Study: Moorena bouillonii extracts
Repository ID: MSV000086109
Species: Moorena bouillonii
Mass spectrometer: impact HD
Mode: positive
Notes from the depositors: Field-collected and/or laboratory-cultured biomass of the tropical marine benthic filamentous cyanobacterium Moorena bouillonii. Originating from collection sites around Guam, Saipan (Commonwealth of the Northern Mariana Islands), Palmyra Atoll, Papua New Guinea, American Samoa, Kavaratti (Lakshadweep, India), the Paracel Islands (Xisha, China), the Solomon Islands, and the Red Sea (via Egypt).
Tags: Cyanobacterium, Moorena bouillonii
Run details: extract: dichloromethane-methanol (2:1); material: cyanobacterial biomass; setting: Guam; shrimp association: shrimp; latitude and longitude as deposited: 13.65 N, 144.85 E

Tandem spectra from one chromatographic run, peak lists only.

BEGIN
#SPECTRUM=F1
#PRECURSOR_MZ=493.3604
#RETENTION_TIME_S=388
mz	abundance
100.0826	144
110.0684	24
113.0322	336
114.0357	29
146.0942	79
147.0949	28
149.1101	20
205.1411	41
236.1857	292
237.1898	58
254.1972	875
255.2013	140
316.2179	31
322.2646	65
334.2254	21
335.2967	55
336.3007	21
350.2585	122
351.2617	31
353.3076	39
363.2918	119
364.2950	40
381.3035	1000
382.3074	217
383.3116	33
398.2755	49
400.2745	21
491.3464	26
END

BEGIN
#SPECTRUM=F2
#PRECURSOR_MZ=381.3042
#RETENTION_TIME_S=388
mz	abundance
70.0314	47
95.0553	101
96.0512	41
97.0357	72
100.0829	329
107.0575	42
109.0731	57
110.0693	62
121.0738	50
124.0863	43
146.0941	141
149.1104	49
165.9564	82
166.9637	66
187.1276	70
199.9478	264
200.9507	43
205.1404	76
208.1883	103
236.1852	514
237.1877	95
254.1971	1000
255.2008	115
335.2957	56
363.2939	66
378.3649	122
379.3687	149
381.3066	241
END

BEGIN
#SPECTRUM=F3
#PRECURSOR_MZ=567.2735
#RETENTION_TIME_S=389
mz	abundance
72.0109	250
81.0393	44
95.0561	58
106.0039	405
109.0723	61
119.0586	43
121.0747	35
123.0919	42
133.0391	56
133.0751	51
135.0918	47
137.1089	45
147.0930	81
149.1082	50
161.1111	53
163.1281	41
173.1105	49
175.1263	53
245.2124	175
246.2165	42
263.2244	206
264.2268	38
308.2826	41
400.2808	1000
401.2857	280
402.2830	92
564.4042	54
564.6038	42
END

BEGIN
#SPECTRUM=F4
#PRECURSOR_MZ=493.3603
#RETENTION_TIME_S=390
mz	abundance
95.0557	26
100.0827	229
110.0675	21
113.0323	376
140.0823	27
146.0947	114
147.0942	27
164.0857	35
187.1288	29
205.1418	39
236.1855	356
237.1882	52
254.1975	957
255.2006	171
322.2649	83
335.2991	69
350.2595	105
351.2668	31
353.3082	56
363.2920	112
364.2934	35
381.3033	1000
382.3057	256
383.3101	30
398.2733	93
426.2718	29
491.3451	31
493.3559	24
END

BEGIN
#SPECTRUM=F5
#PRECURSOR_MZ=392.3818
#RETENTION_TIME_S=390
mz	abundance
81.0364	28
83.0536	101
85.0693	28
93.0389	39
95.0557	50
97.0351	50
97.0705	59
107.0569	57
109.0733	46
111.0880	44
114.0649	47
121.0748	72
123.0912	30
125.0696	34
128.0810	32
135.0908	61
139.0886	33
142.1004	36
149.1082	55
163.1268	31
263.1461	43
275.2601	47
293.2723	44
310.3005	128
311.3017	32
312.3142	119
372.2642	31
392.3818	1000
END

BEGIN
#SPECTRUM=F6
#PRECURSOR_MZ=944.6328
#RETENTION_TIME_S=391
mz	abundance
113.0326	60
117.0426	29
210.1313	216
211.1344	24
224.1499	23
254.1952	26
350.2608	14
363.2894	16
381.3040	1000
382.3071	208
383.3113	32
388.2389	17
400.2899	43
401.2897	12
402.2904	15
403.1446	19
404.1507	20
434.2537	23
461.3350	18
493.3596	55
494.3645	15
515.3412	12
616.3904	21
940.5794	13
940.6671	12
941.5859	36
941.6463	18
942.6423	72
END

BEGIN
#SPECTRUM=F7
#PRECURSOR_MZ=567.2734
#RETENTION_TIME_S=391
mz	abundance
72.0109	332
81.0387	49
87.9899	42
95.0552	65
97.0708	50
106.0038	512
109.0725	73
119.0605	41
121.0752	57
123.0906	40
133.0767	74
135.0927	44
147.0926	89
149.1100	43
151.0883	50
161.1119	102
163.1255	65
165.1053	46
165.1425	45
173.1119	46
245.2117	229
263.2229	230
264.2306	38
308.2849	67
400.2814	1000
401.2851	247
402.2835	89
564.4077	38
END

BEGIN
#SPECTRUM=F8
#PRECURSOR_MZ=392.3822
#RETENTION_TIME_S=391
mz	abundance
83.0535	79
93.0396	39
95.0558	66
97.0709	61
100.0473	34
100.0827	40
109.0732	48
111.0887	61
114.0645	59
121.0745	69
125.0697	55
134.0718	31
135.0914	103
139.0879	51
142.0987	47
149.1098	37
163.1285	44
167.1232	44
191.1613	33
212.1831	32
263.1488	43
268.1676	32
275.2592	79
293.2714	41
310.2997	153
312.3148	214
390.3077	41
392.3813	1000
END

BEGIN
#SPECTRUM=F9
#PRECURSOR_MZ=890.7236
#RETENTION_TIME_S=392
mz	abundance
100.0825	35
117.0424	16
156.1164	25
210.1315	1000
211.1353	149
224.1481	383
225.1512	74
240.1443	14
312.1703	134
313.1721	39
326.1852	65
381.3047	46
385.2628	19
414.2955	15
531.2355	29
532.2391	15
549.2475	13
591.2579	33
592.2653	18
592.4206	20
594.4141	46
608.2628	29
609.2721	137
610.2739	60
611.2819	22
634.3776	16
887.5718	137
888.5782	87
END

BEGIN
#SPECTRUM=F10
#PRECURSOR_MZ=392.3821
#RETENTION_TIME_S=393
mz	abundance
83.0542	109
95.0547	75
97.0714	65
100.0475	50
107.0590	52
109.0729	50
111.0519	47
114.0637	45
121.0751	75
123.0900	93
134.0705	51
135.0931	44
142.0979	40
148.9998	75
149.1102	49
163.1283	64
173.0113	44
205.9934	127
263.1510	65
268.1684	172
269.1720	41
310.3007	182
311.3037	42
312.3156	998
313.3191	142
322.2649	54
390.3083	53
392.3813	1000
END

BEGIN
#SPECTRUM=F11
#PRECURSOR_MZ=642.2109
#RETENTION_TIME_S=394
mz	abundance
73.0128	60
149.0215	68
167.0335	72
223.0473	213
225.0270	136
237.0638	681
238.0650	157
239.0682	71
266.9848	116
281.0395	153
283.2510	102
284.9975	332
285.9985	59
297.0707	62
299.0508	435
300.0515	127
301.0489	52
341.0071	52
355.0614	1000
356.0611	376
357.0599	188
359.0206	262
360.0207	60
371.0939	156
372.0932	54
429.0832	86
639.4402	134
640.4424	120
END

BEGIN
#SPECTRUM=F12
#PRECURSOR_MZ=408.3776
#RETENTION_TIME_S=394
mz	abundance
83.0539	12
99.0145	264
100.0177	13
111.0896	16
112.0483	103
130.0610	1000
131.0635	64
408.3783	14
END

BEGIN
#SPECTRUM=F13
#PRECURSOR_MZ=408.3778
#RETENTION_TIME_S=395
mz	abundance
83.0529	12
97.0717	15
99.0147	268
100.0177	13
112.0484	129
113.0503	11
130.0609	1000
131.0647	70
END

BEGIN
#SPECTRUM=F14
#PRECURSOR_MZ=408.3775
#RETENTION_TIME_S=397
mz	abundance
69.0356	13
83.0533	12
97.0725	22
99.0147	287
100.0182	15
111.0876	14
112.0482	110
130.0608	1000
131.0637	83
370.2419	14
END

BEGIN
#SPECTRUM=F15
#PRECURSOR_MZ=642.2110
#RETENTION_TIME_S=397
mz	abundance
73.0128	75
167.0335	64
223.0468	221
224.0456	59
225.0257	174
237.0639	692
238.0655	184
239.0774	93
266.9854	126
281.0403	106
283.2520	225
284.9963	348
285.9977	100
297.0710	59
299.0511	498
300.0509	143
301.0481	85
311.2839	84
341.0101	60
355.0618	1000
356.0620	326
357.0580	177
359.0201	311
360.0224	70
371.0928	125
429.0856	84
639.4421	460
640.4439	291
END

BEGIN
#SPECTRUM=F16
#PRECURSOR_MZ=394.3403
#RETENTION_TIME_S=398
mz	abundance
134.0715	145
135.0748	14
312.3159	17
322.2436	22
323.2502	30
324.2520	6
394.3403	1000
END

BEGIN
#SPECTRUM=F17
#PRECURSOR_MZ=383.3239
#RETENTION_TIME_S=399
mz	abundance
69.0354	195
81.0378	92
95.0553	79
97.0349	720
100.0833	90
107.0568	54
109.0367	1000
110.0403	47
111.0890	290
121.0748	64
123.0539	123
133.0767	79
145.0777	66
146.0948	52
147.0937	68
157.0795	46
161.1103	62
236.1848	103
253.1798	52
254.1971	277
255.2000	46
271.1916	70
298.2986	421
299.3027	285
380.3835	50
381.3087	228
381.3853	90
383.3227	460
END

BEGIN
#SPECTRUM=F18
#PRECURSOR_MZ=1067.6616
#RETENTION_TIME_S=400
mz	abundance
210.1315	65
211.1351	12
224.1478	20
262.1285	30
362.1842	7
376.2032	6
438.2728	14
474.2892	7
489.2912	15
503.3096	6
594.4109	6
616.3936	61
617.3983	21
618.3974	5
634.4050	6
1031.6842	51
1032.6892	29
1033.6855	24
1034.6880	11
1067.6613	1000
END

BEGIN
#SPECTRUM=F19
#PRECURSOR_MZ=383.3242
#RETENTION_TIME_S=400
mz	abundance
69.0359	204
81.0385	55
97.0351	722
98.0390	57
100.0831	99
107.0569	56
109.0367	1000
109.0729	74
110.0405	64
111.0892	292
123.0543	89
133.0775	52
135.0919	48
145.0793	85
146.0931	84
147.0948	52
159.0940	53
163.0904	57
236.1859	104
254.1972	237
255.1979	77
271.1931	79
298.2991	450
299.3026	379
380.3835	79
381.3072	207
381.3840	90
383.3228	427
END

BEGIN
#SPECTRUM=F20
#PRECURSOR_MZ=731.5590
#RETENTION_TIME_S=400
mz	abundance
100.0834	111
117.0426	173
146.0943	119
205.1411	93
236.1854	168
237.2055	56
247.0962	47
254.1979	51
311.2479	1000
312.2505	222
313.2634	315
314.2668	67
332.2128	46
350.2237	124
381.3048	60
437.3327	94
477.3288	53
651.1989	98
653.1970	84
654.1979	44
679.1890	60
681.1938	54
711.2172	258
712.2217	97
713.2183	240
714.2214	98
729.2233	51
731.5608	79
END

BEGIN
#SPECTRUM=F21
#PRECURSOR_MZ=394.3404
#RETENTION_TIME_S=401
mz	abundance
134.0716	145
135.0751	14
322.2436	21
323.2505	33
324.2547	7
394.3403	1000
END

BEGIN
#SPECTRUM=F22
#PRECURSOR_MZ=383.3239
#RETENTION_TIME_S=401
mz	abundance
69.0353	216
81.0379	94
97.0351	754
98.0391	48
100.0824	59
107.0571	39
109.0369	1000
110.0402	57
111.0891	272
123.0536	87
123.0901	40
133.0762	40
145.0788	47
146.0943	47
147.0936	47
149.1095	41
159.0954	50
236.1844	94
253.1791	49
254.1967	165
255.1972	59
271.1923	81
298.2999	280
299.3022	234
380.3802	59
381.3062	119
381.3851	48
383.3240	446
END

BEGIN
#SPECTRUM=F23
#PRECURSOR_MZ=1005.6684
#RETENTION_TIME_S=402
mz	abundance
210.1317	94
211.1352	16
224.1467	14
262.1288	28
263.1292	6
362.1844	10
376.2749	10
394.3401	7
412.2516	7
489.2908	20
490.2927	5
616.3939	47
617.3977	18
634.4033	5
969.6871	37
970.6904	18
971.6910	8
1003.6255	6
1005.6674	1000
END

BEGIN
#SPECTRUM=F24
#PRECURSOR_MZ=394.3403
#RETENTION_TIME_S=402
mz	abundance
134.0716	158
135.0749	18
322.2436	25
323.2503	38
324.2542	9
394.3403	1000
END

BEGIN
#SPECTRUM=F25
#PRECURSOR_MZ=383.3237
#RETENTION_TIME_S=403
mz	abundance
69.0355	281
81.0377	78
83.0173	43
95.0557	71
97.0349	775
98.0379	41
100.0828	64
107.0569	53
109.0367	1000
110.0403	69
111.0891	272
123.0546	127
133.0762	48
135.0929	42
145.0780	53
147.0932	53
149.1098	45
161.1110	55
187.1297	43
236.1851	68
253.1797	45
254.1968	152
255.1984	71
271.1934	96
298.2976	113
299.3033	97
381.3049	55
383.3239	407
END

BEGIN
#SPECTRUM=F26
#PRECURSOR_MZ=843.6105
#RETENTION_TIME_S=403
mz	abundance
126.0654	415
179.1077	120
192.1167	708
194.0598	1000
210.1300	136
220.1503	171
249.1319	299
274.2009	176
277.1647	609
278.1685	119
317.2589	536
318.1950	276
333.2509	175
361.2498	237
362.2572	159
390.2547	542
391.2569	139
393.2412	111
401.2715	312
406.2495	350
419.2830	228
503.3069	389
517.3239	112
531.3380	624
532.3400	194
574.4417	147
672.5184	114
843.6151	198
END

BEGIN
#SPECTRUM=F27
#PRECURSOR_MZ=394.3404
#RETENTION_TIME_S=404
mz	abundance
109.0369	5
134.0717	151
135.0751	16
322.2433	22
323.2509	36
324.2547	8
394.3405	1000
END

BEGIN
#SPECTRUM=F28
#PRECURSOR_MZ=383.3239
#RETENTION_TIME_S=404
mz	abundance
69.0356	201
81.0372	60
95.0559	50
97.0353	679
98.0385	48
100.0827	99
109.0365	1000
110.0407	70
111.0887	271
119.0586	43
123.0548	119
130.0602	115
135.0917	41
146.0943	60
147.0943	51
161.1106	65
201.1453	46
236.1863	105
253.1816	48
254.1969	294
255.1986	62
271.1923	49
298.3001	287
299.3031	183
380.3813	39
381.3051	77
381.3844	91
383.3234	421
END

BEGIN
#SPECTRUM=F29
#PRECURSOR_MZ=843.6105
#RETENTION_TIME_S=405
mz	abundance
126.0657	377
179.1074	123
192.1174	759
194.0601	1000
210.1312	125
211.1002	122
220.1503	166
249.1315	235
274.2016	212
277.1652	613
317.2584	555
318.1937	306
333.2538	155
361.2501	222
362.2582	145
390.2547	621
391.2573	158
394.3388	136
401.2720	313
406.2491	332
419.2825	244
503.3064	607
504.3088	191
531.3380	712
532.3392	210
574.4418	134
672.5203	126
843.6154	201
END

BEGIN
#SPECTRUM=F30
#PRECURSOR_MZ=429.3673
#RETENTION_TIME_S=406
mz	abundance
95.0555	28
109.0730	28
135.0561	34
137.0721	58
149.0730	137
163.0902	171
165.0694	1000
166.0731	107
173.0752	27
173.1119	31
175.0913	66
177.0706	177
177.1073	26
178.0760	24
179.0842	21
187.0928	38
189.1086	27
191.0874	162
192.0916	26
201.1087	38
205.1046	149
215.1263	22
219.1210	88
233.1379	54
247.1544	28
261.1681	23
289.2029	23
429.3686	122
END

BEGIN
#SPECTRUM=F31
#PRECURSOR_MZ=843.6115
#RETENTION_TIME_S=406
mz	abundance
126.0658	366
192.1172	702
194.0603	1000
210.1307	140
220.1511	169
249.1311	347
274.2015	156
277.1655	231
317.2588	533
318.1930	273
318.2614	110
333.2520	117
361.2501	226
362.2572	141
381.3042	126
390.2542	549
391.2597	141
393.2424	117
394.3404	182
401.2711	289
406.2507	303
419.2839	238
503.3074	767
504.3101	256
531.3391	609
532.3404	223
574.4439	138
843.6152	237
END

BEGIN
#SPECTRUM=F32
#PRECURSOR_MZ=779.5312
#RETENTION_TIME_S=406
mz	abundance
146.0941	22
210.1303	19
223.0481	37
237.2058	15
281.0365	15
284.9974	31
299.0505	77
301.0485	14
311.2497	55
312.2501	25
340.2195	22
341.0077	18
355.0611	148
356.0622	55
357.0597	33
359.0202	46
360.0193	22
371.0931	37
372.0939	19
373.0849	16
381.3029	21
382.2303	24
429.0840	27
485.3335	38
495.2903	651
496.2948	165
497.2957	29
779.5309	1000
END

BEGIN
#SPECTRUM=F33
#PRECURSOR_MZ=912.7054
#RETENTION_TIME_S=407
mz	abundance
113.0328	26
210.1312	53
224.1487	15
254.1977	11
262.1276	62
350.2614	10
362.1849	19
381.3038	331
382.3080	85
383.3094	14
400.2913	83
401.2940	24
402.2886	30
461.3358	13
479.2670	12
489.2907	16
493.3609	32
494.3642	19
503.3138	12
558.4487	10
616.3937	61
617.3966	22
632.3885	9
658.5043	18
672.5154	10
785.6029	12
910.5102	9
912.7054	1000
END

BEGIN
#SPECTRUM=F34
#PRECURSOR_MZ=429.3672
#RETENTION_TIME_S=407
mz	abundance
95.0556	29
109.0734	29
135.0555	34
137.0713	60
139.0518	26
149.0728	147
159.0946	41
163.0902	182
165.0695	1000
166.0733	115
173.0746	28
175.0913	66
177.0712	183
177.1065	33
179.0867	22
187.0921	31
189.1077	27
191.0878	173
192.0916	22
201.1098	39
203.0886	26
205.1043	166
206.1083	23
219.1216	87
233.1387	38
261.1712	24
289.2039	25
429.3673	129
END

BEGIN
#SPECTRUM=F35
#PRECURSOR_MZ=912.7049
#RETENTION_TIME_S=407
mz	abundance
113.0323	37
210.1311	53
224.1492	18
254.1970	12
262.1279	57
263.1311	11
334.2284	10
350.2603	12
362.1861	21
364.3166	9
381.3038	435
382.3074	104
383.3116	12
400.2906	92
401.2954	21
402.2892	29
434.2559	11
461.3319	16
479.2726	9
489.2912	22
493.3601	46
494.3644	16
503.3089	13
616.3939	49
617.3967	17
658.5035	10
785.6022	10
912.7056	1000
END

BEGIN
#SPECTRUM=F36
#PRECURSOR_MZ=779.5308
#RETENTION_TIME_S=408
mz	abundance
164.0863	20
210.1306	13
223.0471	30
225.0255	11
281.0382	12
284.9971	25
299.0508	38
300.0511	14
311.2479	51
312.2506	22
313.2559	12
355.0619	95
356.0613	32
357.0604	22
359.0204	39
360.0216	16
371.0937	31
372.0940	14
373.0854	12
381.3033	17
429.0819	17
473.3081	13
495.2899	614
496.2925	165
497.2964	31
657.4453	11
777.5585	11
779.5309	1000
END

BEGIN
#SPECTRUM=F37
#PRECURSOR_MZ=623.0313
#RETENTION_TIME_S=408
mz	abundance
289.9319	59
290.9152	41
331.9444	106
351.9521	74
393.9647	157
395.9594	43
413.9707	120
415.9666	104
455.9813	160
457.9798	52
475.9904	167
477.9862	287
519.3633	218
520.3669	67
540.0042	796
541.0085	92
558.0144	265
621.4695	45
623.0316	1000
END

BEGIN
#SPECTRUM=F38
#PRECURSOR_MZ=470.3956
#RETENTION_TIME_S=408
mz	abundance
83.0538	54
95.0563	33
97.0728	39
100.0835	30
107.0210	241
108.0232	19
109.0735	40
111.0900	24
112.0850	152
114.0638	20
121.0750	48
123.0885	25
125.0714	23
135.0932	30
149.1081	22
163.1281	19
247.2278	47
255.1934	20
265.2436	30
282.2666	81
364.3491	1000
365.3510	302
366.3562	37
467.3376	24
467.3682	28
468.3979	29
468.4530	131
470.3983	150
END

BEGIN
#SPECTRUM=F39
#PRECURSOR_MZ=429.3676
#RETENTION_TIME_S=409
mz	abundance
109.0725	25
121.0739	22
135.0551	27
137.0717	61
149.0727	123
159.0947	23
163.0901	153
164.0947	22
165.0695	1000
166.0728	123
173.0739	25
173.1109	25
175.0915	58
177.0704	176
177.1084	35
178.0740	23
187.0911	49
191.0882	167
192.0911	22
201.1090	54
205.1039	168
215.1254	21
219.1214	91
233.1389	38
247.1551	37
303.2202	36
401.3392	25
429.3674	134
END

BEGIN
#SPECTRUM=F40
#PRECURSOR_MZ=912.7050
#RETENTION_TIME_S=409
mz	abundance
113.0322	50
210.1317	63
224.1484	15
254.1978	25
262.1284	64
263.1327	10
350.2615	15
362.1887	21
363.2918	16
381.3037	838
382.3069	207
383.3090	36
400.2924	49
401.2937	15
402.2900	16
461.3330	20
489.2877	23
493.3597	55
494.3652	16
503.3066	12
520.2433	10
558.4502	9
606.2803	10
616.3937	62
617.3990	18
632.3863	9
785.6027	11
912.7051	1000
END

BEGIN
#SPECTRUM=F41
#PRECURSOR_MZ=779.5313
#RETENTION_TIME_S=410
mz	abundance
146.0928	20
164.0857	31
210.1326	28
223.0463	18
237.2064	15
284.9965	23
299.0516	38
300.0496	15
311.2474	35
312.2502	16
355.0606	73
356.0596	24
357.0618	19
359.0207	33
371.0916	18
381.3039	34
382.3109	13
464.1806	13
464.2571	16
473.3096	22
495.2896	654
496.2927	201
497.2964	33
530.3499	13
776.5617	24
777.5380	30
777.5902	20
779.5299	1000
END

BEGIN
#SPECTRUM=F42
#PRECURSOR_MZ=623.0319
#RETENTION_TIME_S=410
mz	abundance
289.9313	49
329.9482	38
331.9437	92
351.9503	73
353.9471	47
393.9645	171
413.9703	115
415.9665	107
455.9833	189
457.9782	50
475.9901	187
477.9856	354
478.9843	38
519.3634	239
520.3648	59
540.0035	933
541.0092	93
558.0155	291
623.0311	1000
END

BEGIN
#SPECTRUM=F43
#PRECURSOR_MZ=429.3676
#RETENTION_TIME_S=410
mz	abundance
95.0552	32
135.0558	37
137.0721	53
139.0510	24
149.0730	116
159.0959	29
163.0899	174
165.0695	1000
166.0732	115
173.0763	23
173.1106	30
175.0911	66
177.0705	185
177.1071	26
178.0752	22
187.0910	28
189.1093	22
191.0880	164
192.0932	22
201.1093	31
205.1045	188
206.1088	21
215.1259	23
219.1212	73
233.1377	44
247.1556	27
275.1891	25
429.3666	119
END

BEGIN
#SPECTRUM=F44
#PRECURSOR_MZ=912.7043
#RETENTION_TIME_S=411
mz	abundance
113.0323	39
210.1319	64
236.1848	12
254.1979	29
262.1287	65
350.2602	19
362.1866	23
363.2911	13
381.3039	1000
382.3073	267
383.3112	35
400.2897	37
402.2879	13
461.3334	21
479.2693	10
489.2914	21
493.3615	52
494.3647	19
616.3934	47
617.3950	15
658.5063	14
912.7054	818
END

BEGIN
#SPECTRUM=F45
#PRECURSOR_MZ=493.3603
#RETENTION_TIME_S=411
mz	abundance
95.0563	27
100.0832	149
113.0322	337
128.0801	57
146.0944	122
156.0793	51
205.1411	32
236.1857	320
237.1884	52
254.1975	895
255.2005	157
308.1895	27
316.2165	28
322.2629	88
324.2439	32
334.2329	24
335.2969	49
350.2615	91
353.3095	59
363.2939	114
364.2952	29
381.3037	1000
382.3070	277
383.3115	32
398.2798	58
420.3221	49
426.2704	25
493.3563	24
END

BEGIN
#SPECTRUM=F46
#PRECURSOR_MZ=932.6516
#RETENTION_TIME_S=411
mz	abundance
164.0853	14
210.1318	76
381.3038	62
382.3055	27
385.2760	26
388.2393	137
389.2429	27
403.2886	33
404.3028	20
515.3439	299
516.3459	78
517.3513	20
520.2467	18
552.2347	21
575.2644	63
576.2686	35
606.2825	15
607.2565	47
608.2550	15
632.3881	34
638.2725	24
657.4457	25
661.3032	85
662.3059	37
896.6746	168
897.6810	96
898.6787	24
932.6509	1000
END

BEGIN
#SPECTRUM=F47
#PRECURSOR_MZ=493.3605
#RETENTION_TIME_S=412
mz	abundance
95.0548	28
96.0511	22
100.0827	176
110.0678	34
113.0323	347
128.0816	29
135.0927	21
146.0941	94
156.0793	23
187.1288	25
205.1423	55
236.1859	336
237.1891	71
254.1971	840
255.2007	169
322.2641	82
335.2979	93
350.2599	106
351.2650	24
353.3085	67
363.2924	100
364.2980	34
381.3034	1000
382.3071	246
383.3101	30
398.2784	37
420.3202	27
426.2739	22
END

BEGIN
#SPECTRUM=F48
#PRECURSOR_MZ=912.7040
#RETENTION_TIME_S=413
mz	abundance
113.0321	43
210.1318	49
224.1473	11
254.1977	28
262.1280	50
350.2607	18
362.1861	17
381.3039	1000
382.3074	250
383.3115	36
400.2914	11
461.3351	15
489.2908	19
493.3596	45
494.3626	15
558.4461	11
616.3922	42
617.3976	14
912.7057	677
END

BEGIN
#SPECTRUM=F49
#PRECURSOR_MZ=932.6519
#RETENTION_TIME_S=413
mz	abundance
210.1311	80
276.1822	16
381.3039	70
382.3085	31
385.2750	16
388.2395	141
389.2426	32
403.2875	36
404.3066	24
515.3433	294
516.3458	84
517.3481	15
520.2456	18
552.2370	19
575.2662	52
576.2704	21
606.2845	15
607.2542	44
632.3870	52
633.3901	16
638.2739	22
661.3025	50
662.3052	27
693.2902	23
896.6732	207
897.6787	114
898.6791	33
932.6503	1000
END

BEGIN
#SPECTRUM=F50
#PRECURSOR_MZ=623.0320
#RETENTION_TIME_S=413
mz	abundance
269.9236	42
287.9366	37
289.9313	55
331.9447	96
351.9521	72
373.9568	38
393.9634	190
413.9703	123
415.9665	108
455.9838	179
457.9799	40
475.9890	173
477.9858	305
478.9828	36
540.0037	834
541.0043	81
558.0145	270
559.0194	37
623.0315	1000
END

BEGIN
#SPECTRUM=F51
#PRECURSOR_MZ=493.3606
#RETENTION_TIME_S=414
mz	abundance
96.0506	21
100.0826	199
109.0728	29
110.0682	22
113.0322	344
128.0807	50
146.0944	95
156.0793	24
164.0848	30
187.1278	26
205.1416	56
236.1856	334
237.1889	46
254.1975	861
255.2005	173
316.2162	36
322.2628	61
324.2465	21
335.2961	72
350.2589	115
353.3091	52
363.2931	129
364.2962	29
381.3032	1000
382.3069	193
383.3103	30
398.2761	47
426.2708	23
END
